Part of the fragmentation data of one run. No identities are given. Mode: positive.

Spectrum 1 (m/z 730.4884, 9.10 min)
STRONG (> 15 %): 74.0970, 183.1623, 185.1592, 147.1856 | WEAK (≤ 15 %): 217.0800, 292.2279, 217.0530, 401.2937, 294.2247, 403.2902

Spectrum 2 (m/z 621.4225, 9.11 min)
STRONG (> 15 %): 74.0970, 183.1622 | WEAK (≤ 15 %): 147.1854, 185.1591, 217.1550

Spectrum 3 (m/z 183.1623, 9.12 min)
STRONG (> 15 %): 74.0970, 105.0338 | WEAK (≤ 15 %): 57.0706, 113.9639, 131.9742, 72.9378, 71.0497, 81.0703, 95.0858, 159.9693, 71.0860, 155.9744, 155.0855, 109.1013, 168.0928, 67.0548

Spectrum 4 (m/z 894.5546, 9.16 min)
STRONG (> 15 %): 183.1622, 74.0970, 185.1597, 403.2899, 401.2940, 147.1858 | WEAK (≤ 15 %): 292.2279, 636.8487, 97.0774, 765.4684

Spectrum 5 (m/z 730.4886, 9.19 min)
STRONG (> 15 %): 74.0970, 183.1624 | WEAK (≤ 15 %): 147.1859, 185.1592, 219.1313, 292.2275

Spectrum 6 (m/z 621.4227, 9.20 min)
STRONG (> 15 %): 74.0970, 183.1623 | WEAK (≤ 15 %): 185.1593, 147.1859, 621.4160

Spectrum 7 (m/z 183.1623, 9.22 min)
STRONG (> 15 %): 74.0970 | WEAK (≤ 15 %): 105.0339, 113.9641, 57.0706, 131.9740, 72.9378, 168.0935, 95.0859, 118.9678, 109.1018, 155.0854, 118.9926, 81.0703, 159.9697, 155.9747

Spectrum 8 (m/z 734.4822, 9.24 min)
STRONG (> 15 %): 74.0971, 185.1593, 183.1624 | WEAK (≤ 15 %): 147.1858, 303.3322, 75.1001, 294.2263, 101.0597, 57.0704

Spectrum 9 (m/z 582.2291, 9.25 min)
STRONG (> 15 %): 582.2289, 74.0970, 505.1879 | WEAK (≤ 15 %): 303.3216, 428.1508, 476.1880, 57.0706, 128.0080, 237.8448

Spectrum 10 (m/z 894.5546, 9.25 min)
STRONG (> 15 %): 183.1625, 74.0971, 185.1595, 217.2181, 403.2926, 147.1855 | WEAK (≤ 15 %): 401.2926, 294.2267, 303.3383, 405.2815, 825.8459, 187.1256, 272.9023, 342.3124, 184.1637

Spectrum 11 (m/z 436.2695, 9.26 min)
STRONG (> 15 %): 74.0971, 327.2332, 303.3237, 373.2378, 337.2157, 57.0707 | WEAK (≤ 15 %): 355.2256, 309.2207, 281.2244, 161.1335, 75.0303, 59.0500, 119.0852, 179.1080, 185.9747

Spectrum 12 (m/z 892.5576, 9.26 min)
STRONG (> 15 %): 183.1625, 74.0971, 401.2954, 403.2916 | WEAK (≤ 15 %): 147.1852, 185.1588, 292.2273, 224.2743, 358.6816, 212.0594, 692.6121

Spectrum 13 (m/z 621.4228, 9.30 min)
STRONG (> 15 %): 74.0970, 183.1623 | WEAK (≤ 15 %): 185.1594, 147.1858, 216.8546, 227.1275, 125.0959, 189.1119

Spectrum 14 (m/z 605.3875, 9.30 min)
STRONG (> 15 %): 605.3858 | WEAK (≤ 15 %): 74.0972, 303.3094, 303.3492, 57.0706, 452.1633, 183.1745, 293.3603, 362.2109, 459.4293, 119.0850

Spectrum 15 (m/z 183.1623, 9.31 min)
STRONG (> 15 %): 74.0970 | WEAK (≤ 15 %): 57.0706, 113.9638, 105.0337, 72.9378, 131.9744, 118.9679, 95.0859, 155.9753, 118.9918, 168.0939, 81.0705, 123.0805, 159.9688, 155.0856, 109.1012, 71.0497, 102.9484

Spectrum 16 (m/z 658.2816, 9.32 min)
STRONG (> 15 %): 554.2339, 600.2396, 556.2123, 597.2522, 74.0971 | WEAK (≤ 15 %): 530.2363, 557.2183, 528.2172, 658.2791, 555.2412, 540.2178, 554.1406, 529.2273, 583.2338, 536.7314, 67.9612, 81.9123

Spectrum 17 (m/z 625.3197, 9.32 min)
STRONG (> 15 %): 74.0971, 185.1589, 183.1626 | WEAK (≤ 15 %): 222.0051, 625.3163, 147.1858, 75.1007, 57.0708, 432.3000, 394.8837, 291.9578, 300.2827

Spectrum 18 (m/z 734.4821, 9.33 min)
STRONG (> 15 %): 74.0970, 183.1623, 185.1591, 453.1674 | WEAK (≤ 15 %): 454.1672, 147.1854, 59.0500, 452.1620, 75.1002, 87.0448, 184.1659, 117.0916, 376.1255, 405.2862, 168.8475, 235.1079, 294.2262, 97.9155

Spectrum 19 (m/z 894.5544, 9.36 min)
STRONG (> 15 %): 183.1624, 74.0971, 185.1595, 403.2925, 147.1856 | WEAK (≤ 15 %): 401.2936, 292.2293, 405.2906, 832.9175, 294.2248, 729.4360, 508.2543, 413.3824

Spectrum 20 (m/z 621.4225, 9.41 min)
STRONG (> 15 %): 74.0970, 183.1624 | WEAK (≤ 15 %): 185.1593, 147.1858, 303.3304

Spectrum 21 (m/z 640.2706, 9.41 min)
STRONG (> 15 %): 554.2333, 597.2535 | WEAK (≤ 15 %): 74.0969, 640.2720, 542.1967

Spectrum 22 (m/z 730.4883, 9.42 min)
STRONG (> 15 %): 74.0970, 183.1622, 185.1593 | WEAK (≤ 15 %): 147.1854, 292.2279, 294.2249, 59.0499

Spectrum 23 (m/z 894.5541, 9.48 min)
STRONG (> 15 %): 183.1624, 74.0970, 403.2903, 185.1593, 401.2921 | WEAK (≤ 15 %): 147.1856, 220.9374, 430.7092, 98.0649, 184.1656, 84.0775, 107.8588

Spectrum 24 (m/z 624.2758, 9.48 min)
STRONG (> 15 %): 624.2753, 581.2571, 580.2492, 504.2180 | WEAK (≤ 15 %): 74.0970, 566.2343, 490.2147, 547.2380, 489.2075, 503.2119, 183.1631, 185.1591, 476.1855, 75.1002, 56.0229, 156.0625, 156.0763, 470.1952

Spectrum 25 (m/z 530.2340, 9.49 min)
STRONG (> 15 %): 530.2391, 344.9762 | WEAK (≤ 15 %): 74.0970, 91.0579, 73.0474, 427.1929, 415.0371, 58.9133, 218.2166, 453.1943, 452.1838, 58.9169, 57.0706, 367.9929, 326.9642, 89.0601, 58.9068, 428.4452

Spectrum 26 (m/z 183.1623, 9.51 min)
STRONG (> 15 %): 74.0970 | WEAK (≤ 15 %): 57.0706, 113.9639, 105.0339, 131.9740, 118.9673, 168.0930, 72.9376, 155.0850, 95.0856, 137.0017, 118.9910, 155.9746, 159.9688

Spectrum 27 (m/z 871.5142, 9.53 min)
STRONG (> 15 %): 871.5148, 603.4037 | WEAK (≤ 15 %): 429.2792, 371.2399, 313.1973, 545.3627, 595.3512, 653.3962, 537.3107, 269.1435, 255.1575, 487.3220, 180.1184, 61.9880

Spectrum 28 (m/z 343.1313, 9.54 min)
STRONG (> 15 %): 343.1314, 131.0494, 220.0188 | WEAK (≤ 15 %): 95.0861, 219.9963, 179.1062, 81.0704, 211.1476, 69.0707, 119.0858, 225.1291, 111.0798, 105.0699, 95.0164, 303.3286, 159.1171, 66.0361, 135.1159

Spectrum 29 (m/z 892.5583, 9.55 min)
STRONG (> 15 %): 183.1624, 74.0970, 216.7882, 401.2954 | WEAK (≤ 15 %): 403.2924, 147.1852, 185.1594, 303.3268, 292.2263, 401.3443

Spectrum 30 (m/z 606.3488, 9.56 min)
STRONG (> 15 %): 74.0971, 216.7576 | WEAK (≤ 15 %): 303.3230, 57.0706, 226.9901, 321.1793, 52.0261

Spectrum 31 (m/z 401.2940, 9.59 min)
STRONG (> 15 %): 74.0970 | WEAK (≤ 15 %): 183.1626, 282.2786, 343.1304, 218.0708, 147.1857, 57.0705, 107.0858

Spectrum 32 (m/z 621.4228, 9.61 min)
STRONG (> 15 %): 74.0970, 183.1623 | WEAK (≤ 15 %): 185.1593, 147.1857, 518.2346, 69.0286, 220.0320

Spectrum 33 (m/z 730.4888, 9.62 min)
STRONG (> 15 %): 74.0970, 183.1624, 185.1594, 147.1857 | WEAK (≤ 15 %): 292.2266, 294.2247, 59.0498, 401.2925, 403.2921

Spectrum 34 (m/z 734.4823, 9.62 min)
STRONG (> 15 %): 74.0971, 183.1625, 185.1595 | WEAK (≤ 15 %): 216.9740, 147.1859, 294.2251, 303.3236, 216.9989, 75.1003, 184.1649, 443.2195, 405.2857, 128.1481, 142.1452, 256.7831

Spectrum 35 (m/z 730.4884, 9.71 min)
STRONG (> 15 %): 74.0970, 183.1624, 185.1592, 147.1857 | WEAK (≤ 15 %): 292.2281, 218.2173, 401.2933, 294.2257, 403.2903

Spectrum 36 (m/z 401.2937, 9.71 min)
STRONG (> 15 %): 74.0970 | WEAK (≤ 15 %): 183.1620, 327.2315, 355.2258, 121.1010, 147.1854, 343.1306, 57.0707, 109.1013, 281.2260, 313.1133, 219.7599, 147.1166, 107.0857, 111.0444, 309.2199, 95.0857, 87.0446

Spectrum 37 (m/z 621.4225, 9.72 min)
STRONG (> 15 %): 74.0970, 183.1623 | WEAK (≤ 15 %): 185.1595, 147.1856, 69.0287, 518.2308, 543.2292, 219.9355

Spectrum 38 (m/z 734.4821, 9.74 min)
STRONG (> 15 %): 74.0970, 183.1626, 185.1591 | WEAK (≤ 15 %): 147.1853, 220.7528, 294.2255, 184.1662, 405.2909

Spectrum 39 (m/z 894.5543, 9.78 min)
STRONG (> 15 %): 183.1623, 74.0970, 185.1593, 403.2891, 147.1855 | WEAK (≤ 15 %): 401.2921, 292.2274, 405.2886, 294.2213, 303.8535, 84.9488, 224.2380, 91.9671

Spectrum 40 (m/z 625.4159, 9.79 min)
STRONG (> 15 %): 74.0970, 185.1593, 183.1626 | WEAK (≤ 15 %): 147.1857, 57.0706, 75.1007, 356.9321, 385.7174, 75.0728, 294.2626, 63.9440, 580.4568

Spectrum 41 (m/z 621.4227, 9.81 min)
STRONG (> 15 %): 74.0970, 183.1622 | WEAK (≤ 15 %): 185.1592, 147.1854

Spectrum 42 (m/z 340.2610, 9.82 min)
STRONG (> 15 %): 74.0970, 98.9846 | WEAK (≤ 15 %): 57.0706, 219.1841, 219.2086, 303.3271, 155.0469, 302.3066, 107.0859

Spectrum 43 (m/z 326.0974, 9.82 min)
STRONG (> 15 %): 219.9495, 186.2209, 83.0860, 55.0548, 81.0707, 57.0705, 326.0973, 69.0705, 121.1019, 142.1588, 62.0604, 72.0451, 95.0861, 97.1010, 74.0972, 93.0700, 219.9276, 71.0861

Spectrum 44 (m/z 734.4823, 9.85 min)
STRONG (> 15 %): 74.0970, 183.1625, 185.1592, 216.9612 | WEAK (≤ 15 %): 147.1855, 303.3348, 59.0497, 57.0706, 184.1651, 515.3381

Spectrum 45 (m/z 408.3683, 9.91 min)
STRONG (> 15 %): 74.0970 | WEAK (≤ 15 %): 218.2168, 57.0705, 369.1416, 80.9481, 303.3205, 56.0489

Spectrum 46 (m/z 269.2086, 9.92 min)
STRONG (> 15 %): 269.2112, 219.9410, 81.0705, 209.1324, 69.0706, 93.0702, 223.2053, 223.1497 | WEAK (≤ 15 %): 57.0706, 71.0863, 107.0859, 95.0860, 251.1436, 109.1016, 157.1023, 97.0652, 135.1169, 195.1180

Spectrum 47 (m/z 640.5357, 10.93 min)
STRONG (> 15 %): 74.0970 | WEAK (≤ 15 %): 57.0706, 217.0913, 71.0862, 303.3137, 89.0601, 154.1228, 85.1015, 227.1997, 283.2644, 59.0498, 171.1492, 392.0541, 224.0467, 97.1011, 476.4016, 160.0161, 51.0077

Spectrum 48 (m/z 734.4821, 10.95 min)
STRONG (> 15 %): 74.0970, 183.1623, 185.1593 | WEAK (≤ 15 %): 147.1855, 294.2237, 75.1003, 184.1657, 405.2881, 403.2908, 57.0708

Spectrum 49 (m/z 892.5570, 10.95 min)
STRONG (> 15 %): 183.1623, 74.0970, 401.2941, 403.2900 | WEAK (≤ 15 %): 147.1856, 185.1593, 292.2275, 303.3318, 283.2625, 89.0602, 294.2249, 284.2663

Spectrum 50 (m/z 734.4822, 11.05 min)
STRONG (> 15 %): 74.0970, 183.1624, 185.1593 | WEAK (≤ 15 %): 147.1855, 217.0084, 57.0705, 294.2248, 75.1004, 405.2889, 184.1645, 403.2917, 171.1493

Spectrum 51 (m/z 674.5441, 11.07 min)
STRONG (> 15 %): 74.0970, 674.5458 | WEAK (≤ 15 %): 183.1626, 57.0706, 457.3768, 158.1174, 140.1068, 393.2719, 59.0498, 303.3281

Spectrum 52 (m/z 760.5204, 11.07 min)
STRONG (> 15 %): 74.0970 | WEAK (≤ 15 %): 57.0706

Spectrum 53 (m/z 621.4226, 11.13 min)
STRONG (> 15 %): 74.0970, 183.1624 | WEAK (≤ 15 %): 185.1593, 147.1857, 217.0830, 57.0707, 621.4182

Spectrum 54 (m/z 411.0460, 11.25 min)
STRONG (> 15 %): 411.0463, 116.0534, 303.3271 | WEAK (≤ 15 %): 347.1024, 128.1436, 57.0706, 223.9788, 237.9944, 225.9751, 231.9824, 72.0816, 252.0107, 88.0218, 172.1146, 59.9909

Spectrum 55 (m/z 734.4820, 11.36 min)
STRONG (> 15 %): 74.0970, 183.1623, 185.1593 | WEAK (≤ 15 %): 147.1856, 184.1659, 294.2266, 75.1004, 303.3353

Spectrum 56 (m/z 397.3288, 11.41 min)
STRONG (> 15 %): 397.3293 | WEAK (≤ 15 %): 74.0969, 217.0856, 303.3314, 217.1116, 221.9061, 353.7634, 239.1282, 180.2175, 366.6916, 295.8412, 76.0020, 58.0659, 125.0754

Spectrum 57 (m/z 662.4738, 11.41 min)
STRONG (> 15 %): 662.4734, 230.1287, 216.1133, 576.4370, 316.1656, 558.4268 | WEAK (≤ 15 %): 256.1442, 163.0866, 57.0706, 272.1755, 274.1549, 175.0867, 302.1502, 346.2126, 57.0342, 213.1259, 205.0972, 242.1285

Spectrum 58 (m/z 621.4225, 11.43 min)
STRONG (> 15 %): 74.0970, 183.1622 | WEAK (≤ 15 %): 185.1592, 147.1853, 621.4171

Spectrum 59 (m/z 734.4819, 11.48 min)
STRONG (> 15 %): 74.0970, 183.1621, 185.1592 | WEAK (≤ 15 %): 147.1858, 294.2247, 75.1003, 184.1656, 57.0706

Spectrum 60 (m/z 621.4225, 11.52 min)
STRONG (> 15 %): 74.0970, 183.1622 | WEAK (≤ 15 %): 185.1593, 147.1855

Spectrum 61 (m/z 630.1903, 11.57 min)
STRONG (> 15 %): 74.0970, 105.0337 | WEAK (≤ 15 %): 303.3401, 57.0706, 91.0578, 225.0456, 223.0627, 359.3154, 299.0608, 253.3157, 285.0096, 381.7864, 324.2698, 303.3039, 399.2046, 196.1684, 190.0706

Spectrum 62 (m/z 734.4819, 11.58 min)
STRONG (> 15 %): 74.0970, 183.1622, 185.1589 | WEAK (≤ 15 %): 210.1853, 147.1853, 303.3398, 59.0498, 227.2108, 75.1001, 542.5334, 154.1227, 57.0707

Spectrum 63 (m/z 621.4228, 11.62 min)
STRONG (> 15 %): 74.0970, 183.1622 | WEAK (≤ 15 %): 185.1596, 147.1855, 621.4155, 57.0706, 84.0813, 211.1449, 303.3288

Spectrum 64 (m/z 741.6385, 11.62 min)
STRONG (> 15 %): 210.1852, 227.2117 | WEAK (≤ 15 %): 74.0970, 387.2782, 186.1488, 491.4555, 474.4305, 154.1227, 209.2011, 370.2518

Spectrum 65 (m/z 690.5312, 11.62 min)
STRONG (> 15 %): 690.5309, 409.2586, 513.4373 | WEAK (≤ 15 %): 74.0970, 373.2814, 409.3089, 156.8040, 461.6797

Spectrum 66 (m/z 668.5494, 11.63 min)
STRONG (> 15 %): 210.1853, 74.0970, 227.2115 | WEAK (≤ 15 %): 57.0705, 218.7626, 210.1622, 303.3266, 240.8627, 95.0860, 83.0862, 666.3784, 512.7772, 154.9277, 405.9341, 534.4670, 76.9176, 320.9363, 249.2191

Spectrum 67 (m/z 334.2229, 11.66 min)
STRONG (> 15 %): 172.1154, 116.0530, 334.2229, 57.0705, 222.0981, 59.9909, 146.0634 | WEAK (≤ 15 %): 71.0861, 204.0875, 55.0549, 104.0169, 89.0425, 128.1435, 86.0970, 90.0011, 72.0813, 69.0704

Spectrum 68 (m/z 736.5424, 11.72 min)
STRONG (> 15 %): 74.0970 | WEAK (≤ 15 %): 57.0706, 495.2655, 439.2033, 551.3283, 383.1404, 607.3900, 327.0782

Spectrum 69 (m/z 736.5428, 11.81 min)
STRONG (> 15 %): 74.0971 | WEAK (≤ 15 %): 57.0706, 495.2662, 439.2030, 551.3298, 383.1408, 607.3928, 327.0789

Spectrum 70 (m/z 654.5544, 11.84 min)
STRONG (> 15 %): 654.5543, 375.2979, 455.3607 | WEAK (≤ 15 %): 100.1124, 74.0970, 142.1592, 57.0706, 71.0863, 85.1016, 152.1071, 236.2020, 303.3420, 455.2871

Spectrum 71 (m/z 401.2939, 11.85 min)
STRONG (> 15 %): 74.0970, 216.9980 | WEAK (≤ 15 %): 183.1629, 303.3193, 129.9879, 57.0707, 401.2902, 261.9238, 343.8513, 51.0622, 216.2178

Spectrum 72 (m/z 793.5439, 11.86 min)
STRONG (> 15 %): 793.5399, 335.1653 | WEAK (≤ 15 %): 74.0969, 733.5375, 303.3118, 303.3452, 553.3019, 397.4231, 198.1483, 283.7022, 735.5483, 395.3812, 415.6947, 131.8599, 418.1163, 306.8921

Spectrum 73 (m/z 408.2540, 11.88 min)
STRONG (> 15 %): 74.0971, 335.1665 | WEAK (≤ 15 %): 303.3210, 57.0707, 81.0266

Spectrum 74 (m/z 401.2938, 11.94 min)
STRONG (> 15 %): 74.0970 | WEAK (≤ 15 %): 183.1624, 129.9878, 80.9485, 303.3401, 90.9774, 62.9823, 147.1853, 57.0706, 312.2971

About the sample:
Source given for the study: environmental samples
MS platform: Q Exactive HF
Preparation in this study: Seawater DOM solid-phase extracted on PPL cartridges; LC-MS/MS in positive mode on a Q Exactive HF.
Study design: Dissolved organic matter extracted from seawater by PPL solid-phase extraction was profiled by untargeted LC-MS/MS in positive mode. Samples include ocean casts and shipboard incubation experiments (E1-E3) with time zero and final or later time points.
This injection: material: seawater dissolved organic matter; setting: incubation experiment E3; method: LC-MS/MS positive mode, Q Exactive HF; extract: PPL solid-phase extraction
Dataset: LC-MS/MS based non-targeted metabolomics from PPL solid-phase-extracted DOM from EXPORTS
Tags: DOM, LC-MS/MS
